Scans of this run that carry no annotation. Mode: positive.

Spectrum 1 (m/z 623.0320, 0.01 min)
m/z: 623.0305, 540.0067, 477.9905, 558.0134, 393.9655, 413.9811, 415.9762, 457.9857, 351.9612, 353.9580, 475.9917, 455.9862, 248.9733, 228.9806, 416.9543, 568.0870, 559.0192, 331.9522, 287.9455, 116.9849, 310.9451, 414.9687, 247.9237, 492.9187, 367.9656, 540.9945, 520.0069, 292.9328
rel. int.: 100, 93, 31, 28, 19, 17, 17, 16, 15, 14, 13, 13, 12, 12, 11, 10, 10, 9, 9, 9, 9, 8, 8, 8, 8, 8, 7, 7

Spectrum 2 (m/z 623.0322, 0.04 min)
m/z: 540.0066, 623.0261, 477.9915, 455.9810, 393.9673, 475.9890, 541.0100, 457.9792, 289.9483, 558.0184, 267.9402, 247.9457, 413.9792, 118.0041, 204.9946, 329.9595, 287.9539, 415.9713, 496.0175, 290.9537, 333.9459, 125.9907, 514.0195, 609.1370, 351.9594, 434.9609, 602.0176, 559.0228
rel. int.: 100, 82, 57, 46, 44, 41, 39, 27, 25, 20, 19, 19, 17, 17, 17, 17, 16, 16, 16, 15, 15, 15, 15, 15, 15, 14, 14, 14

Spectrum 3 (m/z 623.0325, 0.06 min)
m/z: 540.0058, 623.0283, 477.9883, 558.0116, 455.9870, 413.9741, 291.9366, 393.9701, 351.9588, 287.9556, 475.9973, 371.9698, 309.9525, 331.9573, 411.9895, 395.9667, 477.0023, 541.0051, 334.9576, 494.0164, 538.0020, 159.8499, 274.9279, 479.0129, 514.8447, 394.9726, 415.9676, 265.9463
rel. int.: 100, 87, 68, 62, 37, 36, 29, 29, 26, 24, 23, 23, 21, 20, 19, 19, 19, 17, 16, 16, 15, 15, 14, 14, 14, 13, 13, 13

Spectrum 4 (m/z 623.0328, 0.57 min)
m/z: 623.0352, 540.0090, 558.0204, 455.9889, 393.9620, 476.0028, 353.9563, 415.9706, 478.9868, 395.9694, 477.9895, 331.9520, 457.9852, 541.0087, 559.0201, 245.9402, 188.1510, 413.9785, 493.9946, 292.9283, 368.1310, 351.9562, 267.9502, 285.3526, 567.2352, 312.9526, 391.9831, 232.9250
rel. int.: 100, 79, 72, 39, 36, 31, 29, 26, 23, 22, 22, 21, 17, 17, 17, 15, 14, 14, 14, 14, 14, 14, 13, 13, 13, 13, 12, 11

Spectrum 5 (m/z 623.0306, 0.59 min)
m/z: 623.0298, 540.0069, 477.9884, 558.0198, 455.9847, 475.9946, 457.9815, 415.9678, 371.9673, 322.0493, 287.9545, 541.0059, 476.0525, 467.4305, 494.0407, 602.6296, 180.9064, 291.7411, 393.9713, 453.0044, 370.9625, 620.9836, 290.9335, 162.9641, 353.9561, 331.9536, 248.9777, 351.9670
rel. int.: 100, 77, 36, 33, 32, 27, 22, 17, 15, 15, 14, 13, 13, 12, 11, 11, 11, 11, 10, 10, 10, 10, 9, 9, 9, 9, 8, 8

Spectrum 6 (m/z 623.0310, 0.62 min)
m/z: 540.0062, 623.0312, 558.0225, 393.9702, 477.9899, 291.9990, 499.0547, 336.9543, 455.9857, 186.9694, 290.0085, 413.9759, 351.9562, 354.9289, 540.1046, 310.9873, 518.0293, 619.2014, 125.9892, 267.9357, 457.9892, 395.9656, 349.9711, 245.9356, 475.9910, 415.9756
rel. int.: 100, 94, 26, 23, 21, 19, 16, 16, 15, 15, 15, 13, 13, 13, 13, 13, 13, 13, 12, 12, 12, 11, 11, 10, 9, 8

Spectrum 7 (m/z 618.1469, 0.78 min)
m/z: 455.9910, 477.9931, 540.0045, 315.0211, 558.0248, 413.9612, 103.0251, 393.9711, 411.9859, 250.9156, 116.0365, 263.9594, 192.0785, 298.0527, 415.9652, 228.9790, 441.1935, 475.1420, 581.0595, 269.9333
rel. int.: 100, 85, 83, 59, 58, 53, 46, 45, 44, 44, 42, 41, 41, 39, 39, 39, 39, 39, 34, 31

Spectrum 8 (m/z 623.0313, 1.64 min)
m/z: 540.0038, 623.0304, 477.9888, 541.0110, 393.9702, 558.0193, 125.9929, 289.9502, 455.9826, 331.9561, 415.9716, 542.0173, 540.0591, 411.9919, 413.9743, 208.9604, 335.8568, 247.9300, 272.9844, 518.0835, 371.9660, 366.9340, 414.0234, 475.9854, 271.9246, 290.9265, 349.9777, 303.9533
rel. int.: 100, 72, 30, 24, 24, 24, 23, 23, 23, 21, 21, 19, 18, 15, 14, 14, 13, 13, 12, 12, 12, 12, 12, 12, 12, 11, 11, 11

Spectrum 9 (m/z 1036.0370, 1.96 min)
m/z: 943.9937, 115.0377, 944.9968, 116.0429, 786.6114, 905.5147, 96.9239, 673.2544, 157.9906, 813.7530, 748.0746, 891.3579, 608.2493, 763.0678, 949.5975, 787.9500, 826.5446, 946.0005
rel. int.: 100, 48, 29, 17, 14, 13, 11, 11, 11, 11, 11, 11, 10, 7, 7, 6, 6, 5

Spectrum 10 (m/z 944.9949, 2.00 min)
m/z: 944.9936, 321.2471, 320.2289, 688.6244, 729.6604, 140.0678, 683.7604, 736.7061, 769.7708, 692.3064, 612.8665, 767.2138, 595.8024, 817.8467, 319.0880, 722.9211, 690.8218, 747.4115, 677.8942, 662.5075, 674.9525, 620.6070, 644.0244
rel. int.: 100, 48, 48, 47, 44, 44, 44, 38, 38, 33, 31, 31, 29, 29, 29, 29, 27, 27, 26, 24, 23, 18, 18

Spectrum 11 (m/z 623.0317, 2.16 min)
m/z: 540.0042, 623.0302, 558.0142, 475.9951, 455.9841, 250.9125, 477.9929, 289.9379, 351.9660, 225.2225, 329.9668, 185.9407, 258.1590, 125.9854, 188.9862, 135.1524, 413.9724, 621.4196, 458.8021, 349.9657, 238.9763, 269.9419, 393.9761, 604.0162, 352.9992, 411.9859, 372.0275, 416.9932
rel. int.: 100, 88, 41, 30, 23, 22, 21, 17, 13, 13, 12, 12, 12, 12, 12, 11, 11, 11, 10, 10, 10, 10, 10, 10, 10, 10, 9, 9

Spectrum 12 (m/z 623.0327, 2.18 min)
m/z: 623.0352, 540.0063, 477.9891, 541.0046, 393.9716, 455.9904, 351.9520, 331.9534, 558.0134, 559.0165, 538.0098, 415.9734, 287.9456, 329.8983, 475.9949, 350.8216, 602.0297, 289.9403, 542.0003, 207.9826, 286.9363, 393.0082, 380.2430, 354.9591, 449.9802, 457.9838, 248.9907, 168.0014
rel. int.: 100, 77, 57, 47, 36, 36, 28, 27, 26, 17, 17, 16, 16, 15, 15, 14, 13, 13, 13, 13, 12, 12, 12, 12, 12, 12, 12, 11

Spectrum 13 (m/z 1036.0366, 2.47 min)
m/z: 943.9886, 944.9872, 115.0360, 413.2732, 115.0878, 755.6569, 122.0790, 714.8362, 515.9324, 116.0398, 868.2341, 842.6129, 736.7280, 187.0537, 846.6858, 922.0050, 945.9687, 766.7737, 594.7066, 922.5589, 679.7487, 850.0381, 694.9139, 557.0877, 944.8933, 985.0222, 943.7877, 376.8473
rel. int.: 100, 70, 26, 20, 17, 15, 14, 14, 12, 12, 12, 11, 11, 10, 10, 10, 10, 9, 9, 9, 8, 8, 8, 8, 8, 8, 8, 7

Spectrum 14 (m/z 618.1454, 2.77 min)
m/z: 540.0088, 477.9901, 558.0216, 455.9962, 329.9558, 618.1431, 415.9738, 110.0703, 198.0250, 287.9520, 328.0665, 236.0992, 347.9825, 102.0528, 393.9714, 218.9865, 287.8898, 551.2147, 238.1071, 273.0403, 324.0392, 249.1145, 295.0470, 453.7871, 572.1426, 174.0268, 331.9448, 360.0567
rel. int.: 100, 64, 42, 42, 40, 37, 35, 34, 30, 28, 28, 27, 27, 26, 26, 26, 26, 24, 24, 24, 23, 23, 23, 23, 23, 23, 23, 23

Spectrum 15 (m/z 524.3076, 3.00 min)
m/z: 314.1715, 217.1182, 315.1762, 183.1494, 211.1450, 129.1090, 155.0846, 238.0857, 270.0692, 247.9269, 134.0684, 183.1693, 195.1015, 160.0360, 172.1047, 365.0707, 394.1517, 385.2285, 235.1008, 284.1851, 130.0480, 441.1642, 490.3076, 458.1934, 359.0943, 141.1096, 297.0617, 394.8703
rel. int.: 100, 59, 27, 23, 21, 17, 17, 17, 17, 16, 15, 15, 15, 14, 14, 14, 14, 14, 14, 13, 13, 13, 13, 12, 12, 12, 12, 12

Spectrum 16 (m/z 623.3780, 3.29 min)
m/z: 413.2404, 540.0052, 477.9863, 415.9678, 414.2447, 125.9951, 475.9983, 413.9759, 211.1453, 558.0132, 541.0107, 274.1023, 316.1880, 455.9874, 351.9566, 478.9744, 314.1679, 314.7354, 187.1053, 108.0484, 183.1446, 393.9778, 350.9852, 456.2508, 120.0797, 269.9288, 297.9771, 539.8029
rel. int.: 100, 84, 35, 31, 26, 25, 24, 23, 23, 20, 20, 17, 16, 16, 15, 15, 14, 14, 13, 13, 12, 12, 12, 12, 12, 12, 12, 12

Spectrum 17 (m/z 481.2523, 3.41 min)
m/z: 252.1190, 253.1255, 154.0922, 295.1974, 130.9996, 235.1168, 319.1094, 352.1706, 139.0376, 254.0965, 409.0217, 246.9857, 184.0739, 395.0995, 193.0606, 268.0868, 154.0280, 349.1258, 120.0819, 185.1744, 198.1202, 114.9258, 253.1721, 338.9607, 185.7781, 209.0762, 348.0569, 157.0526
rel. int.: 100, 28, 22, 21, 17, 16, 16, 16, 15, 15, 15, 15, 15, 14, 14, 13, 13, 13, 13, 13, 12, 12, 12, 12, 11, 11, 11, 11

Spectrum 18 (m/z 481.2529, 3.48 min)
m/z: 252.1200, 139.0355, 253.1228, 274.1054, 283.1001, 313.1221, 444.2506, 86.0916, 130.9995, 219.1364, 251.1264, 353.2380, 202.1102, 219.1070, 134.0959, 319.1908, 390.0224, 331.2243, 234.1120, 235.1044, 287.1380, 479.2408, 253.1750, 276.1034, 430.1442, 453.9648, 175.0851, 156.0989
rel. int.: 100, 20, 10, 7, 6, 6, 6, 6, 6, 5, 5, 5, 5, 5, 5, 5, 5, 5, 5, 5, 5, 5, 5, 5, 5, 5, 5, 4

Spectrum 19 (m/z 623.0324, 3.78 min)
m/z: 623.0297, 540.0049, 455.9894, 475.9925, 477.9930, 353.9512, 558.0098, 291.9377, 415.9732, 518.3052, 463.2234, 263.1001, 278.1352, 412.0582, 121.0203, 245.9338, 316.9502, 204.1188, 247.9342, 275.1068, 359.3766, 116.0643, 231.1164, 391.9638, 227.0627, 321.1217, 331.9525, 414.9483
rel. int.: 100, 81, 40, 33, 29, 28, 27, 22, 19, 19, 18, 17, 16, 16, 16, 16, 16, 16, 16, 15, 15, 15, 14, 14, 14, 14, 14, 14

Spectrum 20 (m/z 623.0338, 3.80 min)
m/z: 623.0307, 540.0047, 477.9879, 455.9822, 558.0188, 331.9525, 395.9667, 393.9706, 311.9456, 541.0052, 559.0264, 286.1452, 540.0867, 475.9944, 143.1142, 206.9687, 361.2179, 312.9427, 396.0519, 120.0806, 420.9669, 405.2210, 121.0203, 286.1754, 433.2252, 353.9565, 411.9653, 449.3810
rel. int.: 100, 54, 39, 22, 18, 15, 14, 14, 14, 14, 13, 11, 11, 10, 10, 9, 9, 9, 9, 9, 9, 9, 9, 9, 9, 8, 8, 8

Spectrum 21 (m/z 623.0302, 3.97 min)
m/z: 623.0268, 540.0049, 477.9910, 331.9560, 558.0157, 395.9549, 309.9537, 455.9883, 541.0074, 290.9266, 377.2369, 413.9741, 457.9913, 448.0717, 412.0140, 559.0144, 115.0451, 196.0773, 393.9739, 289.9467, 311.9552, 352.9407, 274.9322, 387.7920, 353.9500, 367.4406, 148.0599, 337.1148
rel. int.: 100, 81, 41, 30, 25, 20, 19, 18, 17, 16, 16, 16, 16, 15, 15, 15, 14, 14, 14, 14, 14, 14, 13, 13, 13, 13, 12, 12

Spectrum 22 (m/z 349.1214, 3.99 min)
m/z: 227.0936, 182.0951, 214.0682, 181.0876, 228.0926, 103.0566, 112.0211, 260.0768, 180.0831, 185.0769, 115.0557, 197.8572, 143.1001, 104.0668, 183.1484, 266.0920, 198.0921, 95.0872, 130.9986, 226.0848, 107.0445, 167.0262, 232.0772, 173.0239, 174.0268, 167.0724, 80.0556, 98.9897
rel. int.: 100, 79, 59, 33, 32, 22, 22, 20, 19, 14, 14, 14, 14, 13, 12, 12, 11, 11, 11, 10, 10, 10, 10, 10, 10, 10, 9, 9

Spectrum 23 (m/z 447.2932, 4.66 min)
m/z: 447.2913, 355.2248, 289.0411, 202.0227, 149.0241, 322.1562, 187.0645, 129.1338, 316.9575, 145.0997, 210.9370, 213.0847, 316.1900, 206.9660, 226.9770, 132.0802, 254.0901, 370.1587, 131.0019, 445.2444, 191.0797, 266.8123, 255.0225, 282.0410, 121.0991, 293.2163, 441.0598, 111.0820
rel. int.: 100, 19, 17, 16, 15, 15, 15, 14, 14, 14, 14, 14, 14, 13, 13, 13, 13, 12, 12, 12, 12, 11, 11, 10, 10, 10, 10, 10

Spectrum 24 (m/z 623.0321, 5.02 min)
m/z: 623.0336, 540.0019, 477.9894, 476.0092, 413.9784, 558.0170, 287.9480, 455.9856, 254.8223, 289.9394, 559.0175, 393.9692, 540.6757, 310.9449, 331.9583, 374.9621, 242.9130, 340.7963, 391.9782, 457.1978, 329.9571, 353.9518, 226.9811, 104.1053, 270.9157, 456.9938, 267.9302, 203.7668
rel. int.: 100, 81, 31, 24, 15, 15, 13, 12, 11, 11, 11, 11, 11, 11, 11, 10, 10, 10, 10, 10, 10, 10, 10, 9, 9, 9, 9, 9

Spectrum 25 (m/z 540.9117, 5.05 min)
m/z: 379.0313, 381.0299, 352.9501, 354.9471, 210.0696, 540.9175, 353.9486, 355.9504, 153.0004, 202.9498, 200.9521, 382.0344, 380.0401, 447.9244, 291.0859, 153.0181, 281.0670, 381.0803, 458.9594, 214.9516, 428.1883, 444.9232, 114.0388, 448.9557, 299.8638, 125.9996, 391.1776, 167.0313
rel. int.: 100, 100, 84, 67, 56, 53, 43, 32, 30, 26, 22, 21, 17, 17, 15, 15, 15, 15, 15, 15, 14, 14, 13, 13, 13, 12, 12, 11

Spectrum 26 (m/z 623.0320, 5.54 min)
m/z: 540.0026, 623.0278, 621.4197, 352.9364, 478.9849, 331.9556, 475.9924, 559.0187, 149.0168, 268.9869, 540.9980, 333.9492, 432.8986, 558.0068, 455.9852, 395.9650, 542.0173, 212.9309, 478.8667, 608.4943, 164.0950, 175.0904, 269.9221, 346.7969, 477.9921, 204.9730, 528.0031, 173.9638
rel. int.: 100, 74, 36, 24, 24, 23, 17, 15, 13, 13, 13, 13, 12, 12, 12, 12, 12, 12, 12, 12, 11, 11, 11, 11, 11, 11, 11, 11

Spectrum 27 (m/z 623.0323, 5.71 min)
m/z: 623.0312, 540.0059, 477.9929, 415.9665, 413.9795, 558.0239, 621.4121, 105.9838, 165.9464, 333.1992, 123.9950, 336.9507, 292.2063, 373.9607, 147.9970, 310.9313, 529.5438, 269.9974, 455.9787, 264.9389, 333.9471, 243.0465, 268.9891, 459.1556, 97.0610, 242.0651, 309.9471, 558.8437
rel. int.: 100, 78, 29, 27, 25, 23, 22, 20, 19, 19, 18, 18, 17, 17, 17, 17, 17, 16, 16, 16, 16, 16, 16, 16, 15, 15, 15, 15

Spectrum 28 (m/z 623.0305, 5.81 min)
m/z: 623.0293, 540.0058, 558.0051, 477.9928, 282.2824, 393.9693, 457.9789, 475.9864, 453.1945, 541.0013, 123.9971, 349.9691, 355.9443, 204.9680, 351.9950, 465.0950, 574.1152, 331.9611, 456.0017, 291.9309, 413.9767, 462.3399, 320.9690, 111.0087, 330.9964, 448.2398, 589.8199, 264.2653
rel. int.: 100, 72, 49, 36, 34, 26, 24, 24, 20, 16, 15, 15, 14, 14, 14, 14, 14, 14, 13, 13, 13, 13, 12, 12, 12, 12, 12, 12

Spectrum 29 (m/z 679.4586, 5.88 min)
m/z: 679.4600, 177.1428, 158.9765, 523.1544, 370.2696, 453.2072, 349.1627, 332.1259, 376.8316, 327.1526, 482.7810, 270.1868, 658.0328, 649.6207, 483.0781, 437.2564, 487.2508, 569.0114, 117.0924, 377.2446, 640.0200, 288.0956, 295.0266, 437.1899, 525.1158, 516.9711, 565.2432, 581.3636
rel. int.: 100, 14, 13, 12, 12, 12, 12, 11, 11, 11, 11, 10, 10, 10, 10, 9, 9, 9, 9, 9, 9, 9, 8, 8, 8, 8, 8, 8

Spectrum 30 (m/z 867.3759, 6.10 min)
m/z: 453.1674, 454.1700, 455.1690, 437.1922, 438.1980, 408.9533, 573.0969, 659.1861
rel. int.: 100, 36, 15, 10, 7, 5, 4, 4

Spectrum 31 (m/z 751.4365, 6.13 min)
m/z: 437.1935, 438.1937, 71.9346, 337.2361, 637.0562, 278.0723, 175.0378, 192.0123, 416.2087, 119.0850, 523.3270, 138.9970, 399.0167, 458.8870, 230.1173, 338.2362, 424.2977, 579.3570, 310.0974, 386.9508, 439.2788, 319.0808, 428.2335, 248.1084, 439.1952, 546.9943, 340.0556, 453.1647
rel. int.: 100, 53, 10, 9, 9, 9, 8, 8, 8, 8, 8, 7, 7, 7, 7, 7, 7, 7, 7, 7, 6, 6, 6, 6, 6, 6, 6, 6

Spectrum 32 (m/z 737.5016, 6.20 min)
m/z: 437.1931, 737.5037, 438.1990, 644.0078, 324.1422, 277.1416, 325.1493, 254.0868, 184.0747, 293.2196, 149.1284, 332.9196, 587.9628, 558.4862, 718.7739, 303.1221, 324.1838, 376.9936, 313.8965, 416.7766, 570.8192, 591.1870, 439.1871, 244.9809, 464.3023, 227.1746, 568.9448, 681.3192
rel. int.: 100, 58, 27, 20, 13, 12, 11, 10, 10, 9, 9, 9, 9, 9, 9, 9, 9, 9, 9, 9, 9, 9, 8, 8, 8, 8, 8, 8

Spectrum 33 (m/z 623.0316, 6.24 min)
m/z: 540.0010, 623.0315, 477.9864, 475.9985, 455.9864, 393.9709, 413.9712, 541.0067, 558.0188, 247.9329, 125.9928, 375.9405, 434.9730, 437.1935, 270.0107, 516.0040, 565.5595, 621.3976, 609.9659, 443.2162, 333.9831, 311.9377, 324.1332, 458.0696, 575.0919, 212.9221, 301.1835, 184.0775
rel. int.: 100, 77, 40, 40, 29, 23, 21, 19, 19, 18, 16, 15, 15, 15, 15, 15, 15, 14, 14, 14, 14, 13, 13, 13, 13, 13, 13, 13

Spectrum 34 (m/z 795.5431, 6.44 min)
m/z: 795.5418, 117.0902, 371.1461, 175.1326, 791.5681, 119.0949, 586.3446, 118.0926, 791.7209, 294.9651, 777.0901, 544.1159, 789.2451, 157.0948, 361.2333, 466.6656, 460.2423, 708.2502, 178.9598, 487.9093, 544.9926, 621.1865, 669.3967, 286.2799, 503.0460, 565.4985, 669.1962, 269.9157
rel. int.: 100, 21, 20, 16, 16, 15, 15, 14, 14, 13, 13, 13, 12, 12, 12, 12, 11, 11, 11, 11, 11, 11, 11, 10, 10, 10, 10, 10

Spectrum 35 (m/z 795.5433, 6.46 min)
m/z: 795.5377, 452.1878, 363.2421, 248.2430, 251.1233, 377.0592, 617.2290, 359.1544, 118.0926, 173.1206, 386.1652, 613.2795, 654.6766, 133.9625, 606.5490, 651.5117, 131.0132, 523.2770, 624.1078, 700.8893, 115.0365, 318.2504, 546.2275, 793.1307, 164.9261, 676.2852, 387.1384, 547.0919
rel. int.: 100, 16, 14, 13, 13, 12, 12, 12, 11, 10, 10, 10, 10, 10, 10, 10, 10, 10, 10, 10, 9, 9, 9, 9, 9, 9, 9, 8

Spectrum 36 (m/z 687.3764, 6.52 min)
m/z: 409.1872, 410.1877, 335.1527, 353.1634, 336.1709, 413.2617, 414.2689, 267.3323, 407.1184, 314.8837, 175.0248, 207.0005, 225.9182, 114.0495, 184.0670, 355.1689, 323.1483, 335.0052, 365.9297, 371.1578, 633.3394, 651.2993, 259.2846, 356.9994, 354.1639, 414.8841, 277.2147, 463.2326
rel. int.: 100, 78, 57, 47, 28, 26, 18, 18, 18, 17, 16, 16, 16, 15, 15, 15, 15, 14, 14, 14, 14, 14, 13, 13, 13, 13, 12, 12

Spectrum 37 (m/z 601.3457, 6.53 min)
m/z: 323.1608, 322.2732, 324.1641, 325.1608, 282.2809, 322.3313, 180.0919, 322.2029, 182.1331, 115.0430, 179.1009, 323.2357, 442.8990, 337.2758, 460.0891, 237.1084, 246.9827, 251.0827, 320.1224, 154.8656, 213.9737, 226.1095, 283.2912, 323.2924, 357.2549, 598.3481, 321.1511, 453.5463
rel. int.: 100, 22, 21, 17, 16, 11, 11, 11, 10, 10, 10, 10, 10, 9, 9, 9, 9, 9, 9, 8, 8, 8, 8, 8, 8, 8, 8, 8

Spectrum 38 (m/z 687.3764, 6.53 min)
m/z: 409.1914, 353.1678, 354.1719, 410.1924, 595.3156, 413.2671, 323.1652, 252.2621, 304.1408, 299.2518, 596.3451, 336.1523, 427.6542, 482.1790, 437.0906, 547.4879, 437.2028, 301.1426, 359.1247, 372.1888, 404.1918, 627.1415, 166.0874, 651.7764, 371.1004, 324.1612, 371.1686, 253.9604
rel. int.: 100, 23, 20, 17, 17, 16, 16, 15, 13, 12, 12, 12, 12, 12, 12, 12, 11, 11, 11, 11, 11, 11, 10, 10, 10, 10, 10, 10

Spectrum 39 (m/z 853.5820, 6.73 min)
m/z: 853.5848, 808.0073, 117.0897, 323.1346, 498.1936, 850.5535, 517.3192, 681.0082, 175.1318, 849.6668, 175.0458, 725.0601, 421.1998, 651.0453, 518.3144, 808.9989, 359.2224, 436.3841, 524.3918, 343.9488, 350.2668, 669.0676, 781.1017, 498.2468, 265.1363, 283.9438, 407.9167, 599.4957
rel. int.: 100, 28, 22, 16, 16, 13, 13, 13, 13, 12, 12, 12, 12, 12, 11, 11, 10, 10, 10, 10, 10, 10, 10, 9, 9, 9, 9, 9

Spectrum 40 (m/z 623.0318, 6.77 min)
m/z: 540.0105, 623.0281, 558.0176, 477.9882, 621.4122, 455.9905, 475.9943, 353.9708, 413.9745, 310.2340, 294.2093, 135.0137, 437.2149, 393.9736, 185.9514, 282.2714, 540.0689, 414.0340, 414.9972, 289.9171, 310.1745, 382.9182, 488.1420, 205.0003, 246.0930, 290.0017, 292.9289, 204.9734
rel. int.: 100, 82, 55, 29, 28, 26, 24, 23, 23, 22, 21, 21, 21, 20, 19, 19, 19, 19, 19, 19, 19, 19, 18, 18, 18, 18, 18, 18

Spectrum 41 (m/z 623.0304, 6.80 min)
m/z: 540.0039, 477.9866, 623.0347, 558.0165, 559.0063, 336.9431, 234.1027, 413.9663, 415.9710, 541.0057, 489.2447, 258.7628, 349.9579, 246.9168, 542.0078, 167.9445, 379.1193, 411.9759, 476.9936, 505.2282, 520.4342, 167.9754, 277.2144, 329.9505, 373.9967, 527.2313, 265.9464, 352.9429
rel. int.: 100, 66, 60, 30, 21, 20, 19, 18, 18, 17, 16, 16, 14, 14, 14, 13, 13, 13, 13, 13, 13, 13, 13, 13, 13, 12, 12, 12

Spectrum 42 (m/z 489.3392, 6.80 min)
m/z: 489.3406, 260.2294, 339.2202, 317.0493, 298.1623, 371.1445, 145.0493, 449.1620, 356.1806, 371.1687, 234.8789, 486.2989, 284.8856, 486.2550, 142.9526, 196.9047, 278.0789, 382.1832, 338.8542, 354.2063, 294.0575, 407.2423, 174.1316, 395.1702, 371.1606, 430.3009, 462.2101
rel. int.: 100, 12, 12, 11, 11, 11, 10, 10, 10, 10, 10, 10, 10, 10, 9, 9, 9, 9, 9, 9, 8, 8, 7, 7, 7, 5, 5

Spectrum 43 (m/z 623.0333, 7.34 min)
m/z: 540.0035, 623.0267, 477.9896, 558.0125, 413.9842, 245.9370, 620.9088, 329.9543, 435.2551, 541.0078, 526.2889, 311.2536, 217.1225, 393.9757, 611.2924, 455.9917, 267.9434, 380.2388, 205.0401, 540.1260, 246.9231, 579.8643, 287.9707, 366.7360, 415.9804, 375.0162, 479.1538, 494.0093
rel. int.: 100, 63, 44, 38, 38, 32, 24, 23, 22, 21, 21, 20, 20, 20, 20, 19, 19, 18, 18, 18, 17, 17, 17, 17, 17, 17, 16, 16

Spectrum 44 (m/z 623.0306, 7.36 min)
m/z: 623.0325, 540.0058, 393.9711, 475.9948, 477.9876, 558.0190, 229.9786, 541.0141, 290.9231, 621.3350, 415.9794, 620.3840, 399.0286, 462.2615, 176.9922, 355.9332, 355.8169, 179.1034, 413.9645, 190.0534, 327.9620, 455.9833, 526.2930, 225.9927, 546.3112, 161.8593, 333.0322, 488.0145
rel. int.: 100, 61, 39, 38, 36, 34, 31, 28, 22, 22, 20, 19, 19, 19, 18, 18, 17, 17, 17, 16, 16, 16, 16, 15, 15, 15, 15, 15

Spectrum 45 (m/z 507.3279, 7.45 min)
m/z: 507.3299, 224.9478, 462.2799, 139.0791, 359.2600, 107.0835, 136.0495, 137.0028, 194.9960, 302.9561, 138.0518, 231.1347, 499.2190, 153.1263, 184.0723, 207.0604, 475.2068, 162.0642, 136.0180, 260.1173, 97.0649, 460.2849, 120.9657, 122.1162, 347.3080, 443.2491, 111.0820, 269.2238
rel. int.: 100, 14, 14, 13, 13, 13, 13, 13, 13, 12, 12, 12, 12, 12, 12, 12, 11, 11, 11, 11, 10, 10, 10, 10, 10, 10, 9, 9

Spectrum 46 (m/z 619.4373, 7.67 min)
m/z: 619.4379, 540.0049, 413.9722, 245.9339, 455.9820, 475.9898, 415.9817, 184.0679, 477.9936, 393.9663, 369.0618, 311.6677, 287.9404, 351.9593, 496.0129, 321.2432, 558.0220, 320.2288, 117.0709, 290.9317, 322.2438, 333.9470, 312.9921, 327.9621, 349.2779, 266.2054, 329.9486, 365.2073
rel. int.: 100, 79, 33, 27, 27, 23, 22, 22, 21, 21, 20, 20, 19, 19, 19, 19, 19, 17, 17, 16, 16, 16, 16, 15, 15, 15, 15, 15

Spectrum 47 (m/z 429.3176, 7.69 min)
m/z: 429.3190, 145.1044, 324.3288, 327.0768, 249.1300, 354.3147, 105.0709, 336.2538, 357.2355, 131.1725, 312.2257, 168.0784, 328.0878, 202.1158, 333.0464, 311.2991, 123.9417, 189.1637, 351.1562, 109.1005, 167.1134, 310.3038, 368.3401, 163.0728, 184.0748, 339.2201, 151.0742, 338.2031
rel. int.: 100, 10, 10, 9, 9, 9, 9, 9, 9, 8, 8, 8, 8, 7, 7, 7, 7, 7, 7, 6, 6, 6, 6, 6, 6, 6, 6, 5

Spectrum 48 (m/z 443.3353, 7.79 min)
m/z: 443.3365, 166.0949, 177.0846, 125.1309, 129.0547, 164.0314, 165.0896, 340.3394, 182.1224, 102.0910, 266.9129, 153.0181, 224.8914, 272.9778, 109.1027, 149.0896, 193.1047, 153.0870, 181.1149, 441.4146, 192.0344, 279.2271, 147.0770, 284.2654, 300.2909, 357.1606, 239.9757, 361.1501
rel. int.: 100, 13, 13, 12, 12, 11, 11, 10, 10, 10, 9, 9, 9, 9, 9, 9, 9, 8, 8, 8, 8, 8, 8, 7, 7, 7, 7, 7

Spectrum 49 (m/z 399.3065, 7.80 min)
m/z: 399.3109, 86.0971, 139.0697, 125.0007, 358.3073, 197.0973, 375.4013, 221.1214, 176.0729, 267.1046, 269.1879, 283.2541, 110.0953, 216.1278, 115.0728, 151.0060, 343.2228, 275.1597, 295.2041, 217.7674
rel. int.: 100, 16, 15, 15, 14, 14, 14, 12, 12, 12, 12, 11, 10, 10, 9, 9, 7, 7, 7, 6

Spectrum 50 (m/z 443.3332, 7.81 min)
m/z: 443.3348, 102.0938, 170.1259, 195.0016, 123.1156, 183.0623, 226.1422, 279.1559, 161.0864, 188.1154, 205.0800, 299.0005, 182.1195, 185.1202, 219.0954, 309.0378, 127.0707, 150.1303, 208.1344, 283.2641, 334.1650, 441.4203, 373.2208, 181.1211, 243.1301, 290.1812, 328.8375, 384.3472
rel. int.: 100, 11, 11, 9, 9, 9, 9, 8, 8, 8, 8, 8, 8, 8, 8, 7, 7, 7, 7, 7, 7, 7, 7, 6, 6, 6, 6, 6

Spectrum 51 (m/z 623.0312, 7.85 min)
m/z: 623.0289, 540.0082, 620.4407, 264.2683, 477.9937, 619.4382, 621.4409, 291.9264, 309.9577, 321.2445, 475.9869, 455.9901, 413.9758, 184.0751, 457.9741, 297.2469, 282.2750, 323.0633, 547.1158, 313.2738, 176.0652, 245.9404, 265.2659, 125.1332, 540.0873, 206.9776, 291.0455, 331.9505
rel. int.: 100, 61, 29, 23, 22, 22, 22, 20, 20, 20, 19, 17, 17, 15, 15, 14, 14, 14, 14, 14, 13, 13, 13, 13, 13, 13, 13, 13

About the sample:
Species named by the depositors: Homo sapiens
MS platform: maXis
Preparation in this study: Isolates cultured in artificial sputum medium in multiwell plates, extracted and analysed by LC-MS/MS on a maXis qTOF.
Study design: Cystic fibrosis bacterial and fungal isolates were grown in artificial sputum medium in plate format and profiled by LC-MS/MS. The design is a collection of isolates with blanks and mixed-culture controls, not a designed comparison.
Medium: artificial sputum medium
Material: culture
Title: CF Strains ASM Media
Tags: Cystic Fibrosis, isolates, pathogen
